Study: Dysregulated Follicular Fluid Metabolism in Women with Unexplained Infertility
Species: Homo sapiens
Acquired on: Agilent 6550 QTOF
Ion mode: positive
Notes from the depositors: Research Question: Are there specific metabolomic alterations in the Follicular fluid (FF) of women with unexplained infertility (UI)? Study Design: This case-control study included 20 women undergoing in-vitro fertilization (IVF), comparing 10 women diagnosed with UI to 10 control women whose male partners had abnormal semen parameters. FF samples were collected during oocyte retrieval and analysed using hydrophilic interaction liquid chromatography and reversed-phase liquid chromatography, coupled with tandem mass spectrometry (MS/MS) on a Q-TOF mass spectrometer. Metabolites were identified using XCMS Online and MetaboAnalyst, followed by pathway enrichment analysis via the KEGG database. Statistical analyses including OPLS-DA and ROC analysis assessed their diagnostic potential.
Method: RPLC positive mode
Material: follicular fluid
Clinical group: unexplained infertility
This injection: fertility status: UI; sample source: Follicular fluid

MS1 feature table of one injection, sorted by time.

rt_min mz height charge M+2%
3.64 155.0383 1.1e3 - -
3.64 129.0526 8.8e2 - -
3.64 145.1299 5.6e2 - -
3.64 259.0806 5.2e2 - -
3.64 138.0228 3.7e2 - -
3.67 139.1093 3.1e3 - -
3.67 186.1459 2.8e3 - -
3.67 198.1248 1.0e3 - -
3.67 134.0675 7.5e2 - -
3.67 248.8028 6.6e2 - -
3.67 374.9757 5.1e2 - -
3.67 135.9650 4.3e2 - -
3.67 316.9669 3.7e2 - -
3.71 190.1400 6.7e2 - -
3.71 253.1380 6.5e2 - -
3.71 258.1659 5.9e2 - -
3.71 184.0975 5.2e2 - -
3.71 166.0471 4.8e2 - -
3.71 302.1166 4.7e2 - -
3.71 256.8169 4.6e2 - -
3.78 168.1101 9.4e3 - -
3.78 115.0521 6.9e3 - -
3.78 109.0740 3.3e3 - -
3.78 329.1086 3.1e3 - -
3.78 230.1820 2.0e3 - -
3.78 190.9297 1.2e3 - -
3.78 232.0370 1.0e3 - -
3.78 287.1005 1.0e3 - -
3.78 198.0020 9.5e2 - -
3.78 245.0541 9.3e2 - -
3.78 125.0215 8.6e2 - -
3.78 304.1272 7.2e2 - -
3.78 215.0566 6.8e2 - -
3.78 189.1238 5.5e2 - -
3.78 128.5567 4.1e2 - -
3.78 101.0177 4.0e2 - -
3.82 117.0556 7.1e3 - -
3.82 143.0706 6.1e3 - -
3.82 142.0621 3.7e3 - -
3.82 160.0723 1.9e3 - -
3.82 165.0882 1.7e3 - -
3.82 189.0316 1.1e3 - -
3.82 209.0750 9.7e2 - -
3.82 279.2272 6.7e2 - -
3.82 306.7606 6.3e2 - -
3.82 132.0426 6.1e2 - -
3.82 110.1022 5.8e2 - -
3.82 223.0910 5.6e2 - -
3.82 300.9103 5.6e2 - -
3.82 243.1132 5.6e2 - -
3.82 255.0724 5.2e2 - -
3.82 245.1846 5.2e2 - -
3.82 277.1220 5.0e2 - -
3.82 231.0465 4.5e2 - -
3.82 174.9510 4.4e2 - -
3.82 149.0337 4.3e2 - -
3.82 190.0298 4.2e2 - -
3.86 301.1136 2.1e3 - -
3.86 218.0199 1.5e3 - -
3.86 187.0834 1.4e3 - -
3.86 158.0634 1.3e3 - -
3.86 366.7154 1.2e3 - -
3.86 319.1606 1.0e3 - -
3.86 316.1708 8.5e2 - -
3.86 187.0013 8.0e2 - -
3.86 376.8939 7.9e2 - -
3.86 368.7127 7.7e2 - -
3.86 199.1292 7.7e2 - -
3.86 197.0767 6.3e2 - -
3.86 287.0499 6.1e2 - -
3.86 246.0717 5.8e2 - -
3.86 268.0998 4.7e2 - -
3.86 227.0770 4.4e2 - -
3.88 145.0811 3.6e3 - -
3.88 171.0595 1.9e3 - -
3.88 140.0528 1.8e3 - -
3.88 127.0722 1.5e3 - -
3.88 162.0531 1.3e3 - -
3.88 141.9807 1.2e3 - -
3.88 173.0747 1.1e3 - -
3.88 169.1180 1.1e3 - -
3.88 308.7575 1.1e3 - -
3.88 174.1092 1.0e3 - -
3.88 132.8876 1.0e3 - -
3.88 163.0715 9.0e2 - -
3.88 284.2899 8.6e2 - -
3.88 235.1282 8.5e2 - -
3.88 129.0643 7.8e2 - -
3.88 241.0997 7.6e2 - -
3.88 364.7182 5.5e2 - -
3.88 424.6733 5.4e2 - -
3.94 126.0895 2.5e3 - -
3.94 202.1053 1.5e3 - -
3.94 141.0522 1.3e3 - -
3.94 252.1408 1.3e3 - -
3.94 149.0937 1.2e3 - -
3.94 226.1008 1.2e3 - -
3.94 178.0244 1.1e3 - -
3.94 140.0675 1.0e3 - -
3.94 163.1104 9.8e2 - -
